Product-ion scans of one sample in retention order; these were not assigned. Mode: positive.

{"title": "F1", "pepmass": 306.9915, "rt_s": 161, "data": [[238.070, 100], [282.063, 74], [210.038, 55], [210.073, 47], [182.040, 31], [239.072, 22], [110.043, 15], [98.945, 13], [283.067, 11], [231.108, 11], [183.041, 10], [120.053, 9], [108.017, 8], [185.956, 7]]}

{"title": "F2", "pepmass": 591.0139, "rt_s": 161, "data": [[306.991, 100], [308.988, 33], [155.989, 15], [307.993, 12], [376.991, 9], [358.981, 8], [285.007, 6], [309.992, 4], [287.002, 3], [108.016, 3], [325.005, 3]]}

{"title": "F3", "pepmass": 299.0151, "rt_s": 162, "data": [[238.069, 100], [120.018, 64], [183.986, 39], [108.016, 39], [136.015, 34], [297.082, 31], [270.099, 25], [148.027, 24], [110.044, 17], [93.003, 17], [210.038, 16], [116.959, 15], [237.060, 15], [98.946, 15]]}

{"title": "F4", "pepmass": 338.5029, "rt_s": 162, "data": [[110.044, 100], [129.077, 24], [70.031, 23], [98.947, 22], [84.049, 19], [244.147, 18], [147.090, 18], [231.108, 14], [274.962, 14], [266.152, 14], [320.142, 13], [292.972, 11], [120.053, 10], [256.949, 8]]}

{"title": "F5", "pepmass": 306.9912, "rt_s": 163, "data": [[238.070, 100], [282.063, 51], [210.074, 36], [210.035, 31], [182.040, 18], [108.016, 18], [110.044, 14], [303.111, 12], [239.074, 11], [155.988, 11], [211.040, 10], [98.946, 7], [84.014, 7], [137.046, 7]]}

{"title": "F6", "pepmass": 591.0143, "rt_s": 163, "data": [[306.991, 100], [308.988, 41], [155.989, 18], [307.993, 13], [376.990, 12], [285.009, 8], [358.979, 7], [378.989, 5], [287.006, 5], [325.003, 4], [340.969, 4], [309.990, 3]]}

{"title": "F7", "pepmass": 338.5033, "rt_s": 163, "data": [[110.043, 100], [244.151, 62], [147.090, 45], [129.077, 34], [292.971, 29], [70.034, 23], [98.946, 19], [274.961, 18], [156.054, 18], [84.050, 17], [256.950, 17], [120.056, 15], [217.114, 14], [102.027, 13]]}

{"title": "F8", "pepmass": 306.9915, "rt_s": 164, "data": [[238.071, 100], [282.062, 60], [210.037, 44], [210.073, 32], [110.043, 25], [108.018, 23], [155.988, 22], [182.039, 20], [239.072, 17], [98.946, 14], [231.106, 11], [93.026, 10], [283.063, 8], [109.021, 7]]}

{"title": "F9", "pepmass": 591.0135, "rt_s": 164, "data": [[306.991, 100], [308.989, 34], [155.989, 20], [307.994, 16], [376.991, 12], [285.008, 9], [358.979, 9], [325.003, 4], [378.988, 4], [340.970, 4], [287.007, 4], [108.017, 4], [360.977, 4], [322.955, 3]]}

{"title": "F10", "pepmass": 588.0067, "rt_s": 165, "data": [[306.991, 100], [155.989, 19], [285.008, 16], [308.987, 11], [307.994, 10], [376.993, 9], [358.980, 7], [287.005, 6], [301.061, 6], [378.988, 4], [325.005, 3]]}

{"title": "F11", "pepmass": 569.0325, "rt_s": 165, "data": [[155.989, 100], [285.008, 59], [287.005, 20], [108.016, 11], [156.992, 8], [286.011, 8], [157.986, 4]]}

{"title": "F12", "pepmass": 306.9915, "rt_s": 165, "data": [[238.070, 100], [282.063, 49], [110.044, 40], [210.038, 37], [210.072, 29], [108.016, 25], [155.987, 21], [231.107, 19], [182.040, 14], [84.050, 13], [129.078, 13], [239.074, 13], [70.031, 10], [92.019, 10]]}

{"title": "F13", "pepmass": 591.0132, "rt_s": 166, "data": [[306.991, 100], [308.988, 32], [155.988, 17], [307.993, 13], [376.992, 12], [285.009, 10], [358.980, 9], [325.003, 5], [340.967, 4], [360.975, 4], [378.989, 4], [108.016, 4], [287.004, 3], [322.958, 3]]}

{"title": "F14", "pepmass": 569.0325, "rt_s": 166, "data": [[155.989, 100], [285.008, 55], [287.005, 20], [108.016, 12], [286.011, 8], [156.992, 8], [157.986, 4]]}

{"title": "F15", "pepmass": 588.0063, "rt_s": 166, "data": [[306.992, 100], [155.989, 16], [285.008, 16], [308.988, 13], [307.993, 12], [376.992, 7], [301.063, 6], [358.979, 6], [287.006, 6], [325.003, 5]]}

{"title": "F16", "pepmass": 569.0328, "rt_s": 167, "data": [[155.989, 100], [285.008, 54], [287.005, 18], [108.016, 13], [156.991, 8], [286.011, 7], [157.986, 4]]}

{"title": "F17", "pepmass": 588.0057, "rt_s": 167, "data": [[306.991, 100], [155.989, 19], [308.989, 14], [285.008, 14], [307.993, 9], [301.061, 8], [376.991, 6], [287.005, 6], [358.978, 5], [325.004, 5], [378.985, 4]]}

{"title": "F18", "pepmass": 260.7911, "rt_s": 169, "data": [[98.946, 100], [116.959, 52], [110.044, 52], [156.054, 28], [134.972, 23], [235.102, 14], [194.999, 14], [158.975, 11], [207.108, 8], [112.059, 8], [176.989, 7], [162.081, 7], [152.983, 6], [195.069, 6]]}

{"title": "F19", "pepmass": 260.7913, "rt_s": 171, "data": [[98.946, 100], [110.043, 83], [156.055, 29], [116.959, 29], [134.972, 23], [207.106, 21], [235.104, 12], [162.081, 11], [70.033, 10], [194.998, 8], [152.984, 7], [196.993, 7], [228.088, 7], [166.040, 6]]}

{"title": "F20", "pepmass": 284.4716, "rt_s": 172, "data": [[110.044, 100], [155.989, 78], [108.016, 71], [211.101, 49], [92.019, 40], [156.055, 39], [235.103, 31], [70.032, 19], [162.080, 11], [228.128, 10], [207.105, 10], [231.107, 9], [169.078, 8], [156.992, 7]]}

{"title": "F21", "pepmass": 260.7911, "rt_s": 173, "data": [[110.043, 100], [98.946, 99], [116.959, 52], [235.104, 27], [156.053, 27], [134.972, 20], [162.081, 19], [70.031, 18], [207.107, 13], [158.976, 11], [152.984, 11], [195.071, 9], [249.130, 9], [176.986, 8]]}

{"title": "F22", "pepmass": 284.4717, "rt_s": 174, "data": [[110.044, 100], [155.989, 58], [108.017, 56], [211.101, 52], [156.053, 41], [235.103, 29], [92.020, 21], [70.032, 16], [228.129, 16], [162.080, 11], [185.084, 10], [207.105, 8], [217.090, 8], [115.060, 8]]}

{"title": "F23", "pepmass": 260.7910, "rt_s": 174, "data": [[98.946, 100], [110.043, 80], [116.959, 67], [156.054, 39], [235.103, 23], [134.972, 18], [162.081, 15], [176.986, 12], [93.015, 12], [120.055, 11], [70.032, 11], [112.059, 10], [158.975, 9], [194.998, 8]]}

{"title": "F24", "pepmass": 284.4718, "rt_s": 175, "data": [[110.043, 100], [156.054, 45], [211.101, 44], [108.017, 31], [155.989, 29], [235.103, 19], [92.020, 11], [169.077, 10], [207.106, 9], [70.032, 9], [115.060, 9], [162.080, 8], [228.129, 8], [112.058, 8]]}

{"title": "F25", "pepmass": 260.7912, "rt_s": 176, "data": [[98.946, 100], [110.043, 74], [116.959, 30], [156.054, 26], [134.972, 24], [235.104, 20], [70.032, 17], [158.973, 11], [162.082, 11], [207.106, 11], [194.999, 8], [176.989, 8], [83.030, 7], [95.030, 7]]}

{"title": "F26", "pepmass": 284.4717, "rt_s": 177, "data": [[110.043, 100], [211.101, 46], [156.054, 40], [108.017, 27], [235.103, 24], [155.988, 21], [70.032, 16], [228.129, 12], [92.020, 9], [83.029, 9], [162.081, 8], [217.090, 8], [185.084, 8], [112.059, 8]]}

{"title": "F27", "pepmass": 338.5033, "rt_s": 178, "data": [[110.044, 100], [292.971, 37], [129.077, 26], [70.031, 26], [231.107, 26], [244.151, 22], [84.050, 22], [156.054, 21], [274.964, 20], [98.945, 20], [282.065, 18], [256.950, 18], [266.147, 15], [147.088, 13]]}

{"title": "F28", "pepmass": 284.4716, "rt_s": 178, "data": [[110.044, 100], [211.101, 45], [156.055, 44], [235.103, 30], [155.989, 18], [108.016, 17], [70.032, 15], [228.129, 12], [185.082, 9], [169.076, 8], [207.105, 8], [217.091, 8], [253.114, 8], [231.106, 7]]}

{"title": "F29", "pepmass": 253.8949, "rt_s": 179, "data": [[110.043, 100], [156.054, 36], [70.031, 31], [84.050, 28], [98.946, 21], [231.109, 21], [197.110, 16], [176.097, 15], [155.953, 14], [195.093, 13], [195.068, 12], [129.077, 12], [93.014, 11], [150.946, 11]]}

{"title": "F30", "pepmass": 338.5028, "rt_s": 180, "data": [[110.043, 100], [292.973, 28], [244.151, 19], [70.032, 19], [120.054, 17], [129.078, 17], [256.950, 16], [231.110, 16], [98.946, 16], [156.053, 13], [331.107, 12], [130.062, 12], [195.071, 11], [84.049, 11]]}

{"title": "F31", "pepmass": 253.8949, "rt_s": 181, "data": [[110.044, 100], [156.054, 30], [84.051, 25], [70.031, 18], [112.059, 15], [231.107, 15], [98.946, 14], [116.960, 14], [197.110, 13], [132.933, 11], [111.049, 10], [176.098, 10], [195.094, 10], [195.074, 9]]}

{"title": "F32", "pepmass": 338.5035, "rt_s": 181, "data": [[110.044, 100], [129.077, 38], [231.107, 27], [292.973, 23], [70.031, 22], [98.947, 21], [244.151, 20], [156.054, 19], [274.962, 17], [84.049, 16], [147.087, 15], [282.063, 12], [120.053, 11], [195.069, 11]]}

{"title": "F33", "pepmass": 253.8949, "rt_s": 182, "data": [[110.043, 100], [156.054, 39], [98.946, 29], [70.031, 28], [231.106, 28], [84.049, 20], [129.076, 18], [116.960, 16], [197.111, 11], [176.097, 10], [195.067, 10], [93.015, 8], [98.030, 8], [83.029, 8]]}

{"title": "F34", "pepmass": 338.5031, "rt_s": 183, "data": [[110.043, 100], [129.076, 40], [84.049, 38], [98.946, 34], [156.053, 34], [244.151, 29], [292.976, 25], [70.031, 24], [231.107, 19], [116.958, 17], [176.095, 16], [147.089, 15], [331.103, 15], [217.116, 14]]}

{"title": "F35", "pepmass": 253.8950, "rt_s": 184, "data": [[110.043, 100], [84.049, 39], [70.032, 32], [156.055, 29], [129.076, 28], [231.108, 20], [98.947, 17], [195.068, 11], [176.097, 11], [112.059, 10], [132.934, 10], [93.014, 9], [134.971, 8], [116.960, 8]]}

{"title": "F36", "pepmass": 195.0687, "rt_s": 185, "data": [[138.042, 100], [110.044, 29], [195.069, 24], [123.016, 18], [83.029, 9], [109.012, 5], [154.050, 4], [139.044, 4], [98.031, 3]]}

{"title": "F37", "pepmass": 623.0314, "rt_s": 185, "data": [[540.004, 100], [623.031, 87], [477.985, 40], [558.014, 33], [475.989, 25], [393.964, 24], [455.983, 21], [413.970, 15], [415.966, 13], [331.945, 12], [351.951, 9], [541.006, 9], [289.931, 7], [457.979, 7]]}

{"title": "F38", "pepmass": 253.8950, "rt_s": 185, "data": [[110.043, 100], [156.054, 41], [84.049, 28], [70.032, 24], [129.076, 22], [98.946, 19], [176.098, 14], [231.107, 13], [195.069, 13], [150.947, 12], [93.015, 8], [195.093, 7], [197.109, 7], [155.952, 6]]}

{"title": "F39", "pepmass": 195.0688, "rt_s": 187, "data": [[138.042, 100], [110.044, 29], [195.068, 27], [123.017, 17], [83.029, 10], [139.045, 4], [109.012, 4], [154.050, 4]]}

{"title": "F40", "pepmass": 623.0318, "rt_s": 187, "data": [[540.003, 100], [623.031, 83], [477.985, 38], [558.015, 34], [393.964, 23], [475.989, 22], [455.982, 22], [413.971, 15], [415.966, 14], [331.944, 13], [541.006, 10], [351.951, 9], [289.931, 8], [457.978, 6]]}

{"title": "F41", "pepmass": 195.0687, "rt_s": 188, "data": [[138.042, 100], [110.044, 26], [195.069, 24], [123.017, 19], [83.029, 11], [109.011, 5], [154.051, 5], [139.044, 4], [69.011, 3], [98.030, 3]]}

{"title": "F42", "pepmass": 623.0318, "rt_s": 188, "data": [[540.004, 100], [623.031, 81], [477.985, 36], [558.015, 32], [393.964, 23], [475.990, 22], [455.983, 19], [413.970, 15], [415.966, 13], [331.944, 11], [541.006, 9], [351.951, 8], [289.931, 7], [457.978, 6]]}

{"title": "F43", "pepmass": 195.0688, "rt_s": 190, "data": [[138.042, 100], [110.044, 28], [195.068, 25], [123.017, 16], [83.029, 8], [109.012, 5], [154.052, 4], [139.045, 4], [70.032, 3]]}

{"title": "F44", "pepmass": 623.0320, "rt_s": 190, "data": [[540.004, 100], [623.032, 86], [477.985, 38], [558.014, 33], [475.989, 24], [393.963, 22], [455.982, 20], [413.971, 15], [415.967, 14], [331.943, 12], [351.951, 9], [541.007, 9], [289.931, 7], [457.979, 6]]}

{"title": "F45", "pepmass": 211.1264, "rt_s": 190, "data": [[154.050, 100], [138.103, 99], [110.044, 84], [70.031, 79], [211.127, 64], [98.031, 60], [183.129, 51], [114.064, 33], [153.043, 24], [86.066, 19], [162.079, 19], [105.005, 17], [156.054, 16], [83.027, 15]]}

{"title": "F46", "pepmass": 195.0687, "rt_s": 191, "data": [[138.042, 100], [110.043, 30], [195.068, 23], [123.017, 18], [83.029, 9], [139.045, 4], [109.011, 4], [70.032, 4]]}

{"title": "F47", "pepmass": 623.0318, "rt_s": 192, "data": [[540.003, 100], [623.032, 82], [477.986, 39], [558.014, 30], [393.963, 25], [475.989, 23], [455.982, 21], [413.971, 17], [415.966, 14], [331.944, 13], [541.007, 9], [351.950, 9], [289.931, 8], [457.978, 6]]}

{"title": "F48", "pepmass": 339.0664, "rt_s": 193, "data": [[154.038, 100], [155.046, 78], [156.054, 75], [339.065, 64], [157.025, 30], [183.986, 29], [273.085, 25], [201.034, 20], [120.018, 19], [110.043, 18], [148.027, 16], [126.040, 14], [136.015, 11], [140.020, 10]]}

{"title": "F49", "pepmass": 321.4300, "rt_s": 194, "data": [[110.044, 100], [231.108, 71], [84.049, 41], [70.032, 24], [84.013, 23], [155.059, 18], [129.076, 17], [98.945, 16], [183.128, 15], [249.118, 13], [138.041, 10], [232.111, 9], [149.057, 9], [277.066, 9]]}

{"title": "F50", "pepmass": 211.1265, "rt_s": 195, "data": [[110.044, 100], [154.051, 78], [70.032, 65], [98.030, 56], [211.126, 52], [138.103, 40], [114.064, 37], [183.128, 24], [93.014, 19], [83.029, 17], [86.066, 15], [155.056, 14], [153.042, 9], [194.100, 9]]}

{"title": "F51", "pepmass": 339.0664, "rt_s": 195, "data": [[154.039, 100], [156.054, 73], [155.046, 62], [339.065, 44], [157.026, 26], [110.044, 22], [183.985, 22], [120.018, 19], [273.084, 17], [201.035, 16], [126.041, 13], [148.028, 12], [140.021, 11], [108.016, 9]]}

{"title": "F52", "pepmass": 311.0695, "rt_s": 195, "data": [[156.054, 100], [108.016, 40], [155.989, 38], [92.019, 14], [311.069, 14], [245.088, 12], [154.038, 11], [173.037, 10], [218.006, 8], [155.045, 7], [157.057, 6], [230.063, 6], [141.029, 5], [127.025, 4]]}

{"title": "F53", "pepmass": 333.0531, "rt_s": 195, "data": [[333.051, 100], [110.044, 25], [98.946, 22], [84.050, 9], [185.062, 8], [156.054, 6], [170.029, 5], [129.077, 5], [211.128, 5], [239.989, 5], [155.985, 5], [252.958, 5], [271.037, 5], [311.064, 4]]}

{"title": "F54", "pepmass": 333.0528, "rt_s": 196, "data": [[333.052, 100], [156.055, 23], [108.016, 18], [98.947, 10], [155.988, 9], [110.043, 6], [157.054, 6], [116.960, 5], [156.994, 5], [311.072, 5], [120.053, 5], [177.031, 5], [235.100, 5], [185.061, 4]]}

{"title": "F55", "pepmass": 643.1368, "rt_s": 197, "data": [[333.053, 100], [334.055, 18], [311.069, 12], [385.042, 7], [335.051, 6]]}

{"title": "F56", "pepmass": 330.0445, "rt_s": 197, "data": [[156.054, 100], [155.989, 64], [311.068, 58], [108.016, 43], [92.019, 24], [245.089, 23], [218.006, 18], [170.032, 16], [154.037, 15], [202.015, 15], [306.054, 13], [110.044, 12], [127.025, 11], [230.027, 9]]}

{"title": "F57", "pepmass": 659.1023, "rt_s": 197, "data": [[385.039, 100], [311.069, 72], [349.025, 37], [659.105, 27], [333.052, 24], [367.030, 22], [355.036, 20], [386.041, 18], [645.109, 16], [129.078, 15], [156.055, 12], [155.989, 10], [373.043, 10], [312.075, 10]]}

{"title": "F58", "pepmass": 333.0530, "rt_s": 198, "data": [[333.053, 100], [156.054, 45], [108.016, 25], [155.989, 13], [110.043, 11], [92.019, 11], [177.031, 9], [154.038, 8], [230.029, 8], [249.989, 7], [98.945, 7], [216.932, 6], [216.008, 6], [231.976, 6]]}

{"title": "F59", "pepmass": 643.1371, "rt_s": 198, "data": [[333.053, 100], [334.055, 18], [311.070, 12], [385.042, 6], [335.051, 5]]}

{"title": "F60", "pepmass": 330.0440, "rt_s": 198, "data": [[156.054, 100], [311.070, 79], [155.989, 54], [108.017, 47], [92.019, 26], [110.043, 24], [245.088, 23], [127.025, 18], [218.006, 16], [230.029, 15], [154.038, 14], [212.018, 14], [248.041, 13], [170.032, 9]]}

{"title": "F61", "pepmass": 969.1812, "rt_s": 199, "data": [[659.102, 100], [355.036, 92], [660.104, 32], [385.041, 19], [311.070, 16], [333.053, 15], [661.099, 15], [662.104, 4], [356.040, 4], [312.074, 4], [513.067, 4]]}

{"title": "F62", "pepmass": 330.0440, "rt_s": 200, "data": [[110.044, 100], [156.054, 87], [155.988, 85], [311.070, 54], [108.018, 41], [154.038, 25], [170.031, 24], [92.018, 24], [129.078, 23], [245.087, 21], [93.016, 18], [230.030, 18], [209.117, 18], [136.051, 16]]}

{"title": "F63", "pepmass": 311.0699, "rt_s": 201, "data": [[156.054, 100], [108.016, 48], [155.989, 32], [92.019, 21], [154.038, 13], [173.037, 13], [245.088, 11], [311.069, 9], [155.046, 7], [218.006, 7], [141.029, 6], [157.057, 6], [230.063, 6], [127.025, 5]]}

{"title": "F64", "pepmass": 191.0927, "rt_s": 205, "data": [[138.041, 100], [110.043, 39], [98.946, 12], [130.975, 11], [123.016, 10], [109.012, 8], [116.962, 4], [166.022, 3]]}

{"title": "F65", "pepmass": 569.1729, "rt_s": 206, "data": [[291.079, 100], [398.122, 67], [279.078, 19], [292.082, 18], [399.123, 18], [204.024, 15], [382.124, 14], [195.069, 14], [213.095, 13], [124.060, 12], [293.078, 11], [129.077, 10], [318.158, 8], [136.052, 7]]}

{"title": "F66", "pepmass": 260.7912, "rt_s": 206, "data": [[110.044, 100], [98.946, 97], [116.959, 61], [156.054, 37], [70.032, 27], [235.102, 26], [134.971, 17], [162.081, 17], [207.105, 14], [111.049, 13], [195.004, 12], [158.974, 12], [130.974, 10], [217.089, 9]]}

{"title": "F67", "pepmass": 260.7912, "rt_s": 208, "data": [[98.946, 100], [110.044, 88], [116.958, 44], [134.971, 32], [156.055, 29], [70.032, 20], [235.103, 18], [162.081, 15], [176.986, 12], [195.067, 11], [112.058, 10], [158.976, 9], [194.996, 7], [236.106, 7]]}

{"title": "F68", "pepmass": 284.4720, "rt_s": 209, "data": [[110.043, 100], [211.101, 52], [156.054, 43], [235.103, 22], [162.081, 16], [231.108, 11], [70.032, 11], [228.129, 10], [253.115, 8], [185.081, 8], [166.041, 7], [207.105, 7], [212.104, 6], [93.015, 6]]}

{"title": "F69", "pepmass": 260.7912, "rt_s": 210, "data": [[98.946, 100], [110.044, 83], [116.959, 59], [156.053, 50], [134.972, 27], [70.033, 21], [235.103, 19], [152.985, 14], [162.080, 14], [176.986, 13], [207.106, 12], [194.998, 11], [111.047, 10], [130.976, 10]]}

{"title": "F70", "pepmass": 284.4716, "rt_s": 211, "data": [[110.043, 100], [211.102, 48], [156.054, 35], [235.102, 26], [70.031, 13], [207.105, 9], [185.084, 9], [169.079, 9], [111.047, 9], [228.130, 8], [217.091, 8], [112.059, 8], [152.048, 8], [98.946, 8]]}

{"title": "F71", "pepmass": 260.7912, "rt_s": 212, "data": [[98.946, 100], [110.044, 90], [116.959, 47], [156.054, 27], [194.998, 14], [207.106, 14], [235.105, 13], [70.031, 11], [134.973, 11], [217.089, 11], [95.031, 10], [162.082, 8], [166.039, 8], [111.050, 8]]}

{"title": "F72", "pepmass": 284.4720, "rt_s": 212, "data": [[110.043, 100], [156.054, 46], [211.102, 38], [235.101, 22], [70.032, 15], [228.128, 13], [207.104, 10], [185.083, 10], [93.015, 9], [166.041, 9], [253.113, 9], [138.041, 8], [231.110, 8], [152.049, 8]]}

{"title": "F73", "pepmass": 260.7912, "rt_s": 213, "data": [[98.946, 100], [110.043, 62], [116.959, 34], [156.054, 29], [134.971, 18], [162.082, 15], [235.103, 15], [176.987, 13], [194.997, 10], [207.106, 9], [166.039, 9], [158.976, 8], [195.067, 8], [120.054, 7]]}

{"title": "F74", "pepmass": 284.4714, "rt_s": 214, "data": [[110.044, 100], [211.101, 38], [156.055, 38], [235.102, 21], [217.090, 12], [111.047, 10], [228.130, 10], [70.032, 9], [112.060, 9], [169.076, 9], [162.080, 9], [185.084, 8], [95.030, 7], [93.014, 7]]}

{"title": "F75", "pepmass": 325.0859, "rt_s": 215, "data": [[142.037, 100], [155.989, 90], [108.016, 72], [170.072, 30], [110.043, 19], [92.019, 19], [231.072, 14], [325.089, 12], [98.946, 11], [297.053, 10], [84.050, 10], [156.993, 8], [173.038, 8], [205.082, 8]]}

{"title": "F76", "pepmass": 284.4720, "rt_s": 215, "data": [[110.043, 100], [156.055, 37], [211.101, 32], [235.103, 24], [70.032, 19], [231.108, 11], [207.106, 10], [228.129, 9], [152.047, 8], [253.114, 7], [93.015, 6], [83.028, 6], [185.083, 6], [229.131, 6]]}

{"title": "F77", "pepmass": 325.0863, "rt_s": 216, "data": [[142.037, 100], [155.990, 79], [108.016, 68], [170.071, 30], [92.018, 25], [110.042, 21], [325.085, 16], [231.068, 13], [259.103, 12], [84.049, 12], [297.056, 11], [231.105, 10], [173.037, 9], [169.063, 9]]}

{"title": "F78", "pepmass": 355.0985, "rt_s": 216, "data": [[259.104, 100], [305.059, 84], [243.073, 73], [244.079, 54], [257.089, 52], [186.046, 30], [187.053, 25], [168.056, 23], [200.063, 23], [229.056, 22], [242.076, 22], [155.988, 20], [98.946, 19], [108.017, 14]]}

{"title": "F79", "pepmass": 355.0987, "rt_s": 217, "data": [[305.057, 100], [243.073, 73], [259.104, 71], [244.080, 48], [257.089, 28], [186.047, 27], [229.056, 27], [168.054, 24], [200.062, 24], [98.946, 22], [110.044, 21], [242.076, 18], [167.007, 17], [187.053, 14]]}

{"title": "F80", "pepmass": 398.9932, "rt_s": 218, "data": [[220.011, 100], [204.014, 92], [169.043, 36], [222.007, 33], [206.013, 20], [98.946, 19], [110.044, 17], [205.018, 17], [267.981, 13], [180.010, 12], [129.075, 12], [331.110, 12], [130.977, 12], [156.055, 11]]}

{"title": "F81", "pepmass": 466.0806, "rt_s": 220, "data": [[155.988, 100], [156.054, 67], [466.080, 63], [310.061, 51], [155.045, 45], [243.073, 37], [154.038, 31], [108.016, 22], [195.068, 15], [110.043, 14], [246.094, 13], [245.092, 13], [129.077, 11], [157.027, 10]]}

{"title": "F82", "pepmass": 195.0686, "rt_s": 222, "data": [[138.042, 100], [195.069, 27], [110.044, 26], [123.016, 15], [83.029, 7], [139.044, 5], [109.012, 5], [154.050, 3]]}

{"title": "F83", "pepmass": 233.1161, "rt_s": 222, "data": [[203.067, 100], [218.092, 100], [191.066, 82], [204.074, 70], [233.116, 53], [205.082, 51], [217.084, 47], [91.024, 45], [178.057, 36], [117.043, 29], [155.063, 28], [105.042, 24], [190.058, 22], [192.073, 21]]}

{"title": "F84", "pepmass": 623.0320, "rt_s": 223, "data": [[540.004, 100], [623.032, 87], [477.985, 39], [558.015, 36], [393.964, 28], [475.989, 26], [455.983, 21], [413.971, 16], [415.966, 14], [331.944, 13], [351.951, 10], [541.005, 9], [289.931, 8], [457.980, 6]]}

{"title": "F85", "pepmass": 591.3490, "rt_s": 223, "data": [[278.177, 100], [279.181, 26], [233.116, 20], [234.120, 5], [117.043, 4]]}

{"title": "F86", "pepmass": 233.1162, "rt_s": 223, "data": [[218.091, 100], [203.067, 91], [191.066, 77], [204.075, 61], [205.082, 51], [217.083, 46], [233.116, 45], [91.024, 40], [178.057, 31], [117.043, 28], [105.041, 28], [155.062, 23], [192.073, 20], [115.027, 19]]}

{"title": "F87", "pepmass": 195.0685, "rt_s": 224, "data": [[138.042, 100], [110.043, 27], [195.069, 23], [123.016, 16], [83.029, 7], [139.044, 4], [178.057, 4], [109.011, 4]]}

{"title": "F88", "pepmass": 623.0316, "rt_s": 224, "data": [[540.004, 100], [623.031, 85], [477.985, 36], [558.015, 35], [393.963, 23], [475.989, 23], [455.983, 18], [413.970, 15], [415.967, 13], [331.944, 13], [541.006, 9], [351.952, 8], [289.931, 8], [457.979, 7]]}

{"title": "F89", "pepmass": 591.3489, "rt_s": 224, "data": [[278.177, 100], [279.181, 25], [233.117, 19], [234.120, 5], [117.043, 4], [191.066, 3]]}

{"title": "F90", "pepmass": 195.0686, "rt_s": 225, "data": [[138.042, 100], [110.043, 25], [195.069, 25], [123.017, 16], [83.029, 7], [139.045, 4], [178.057, 4], [109.011, 3], [154.050, 3]]}

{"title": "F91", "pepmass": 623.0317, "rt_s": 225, "data": [[540.004, 100], [623.032, 89], [477.985, 41], [558.015, 35], [393.963, 24], [475.990, 24], [455.983, 22], [413.971, 16], [415.967, 15], [331.944, 12], [351.951, 9], [541.006, 8], [289.931, 6], [457.978, 6]]}

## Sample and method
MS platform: impact HD
Preparation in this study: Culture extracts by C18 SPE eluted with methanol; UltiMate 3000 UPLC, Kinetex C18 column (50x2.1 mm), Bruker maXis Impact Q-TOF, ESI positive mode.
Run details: run type: pooled QC
Study: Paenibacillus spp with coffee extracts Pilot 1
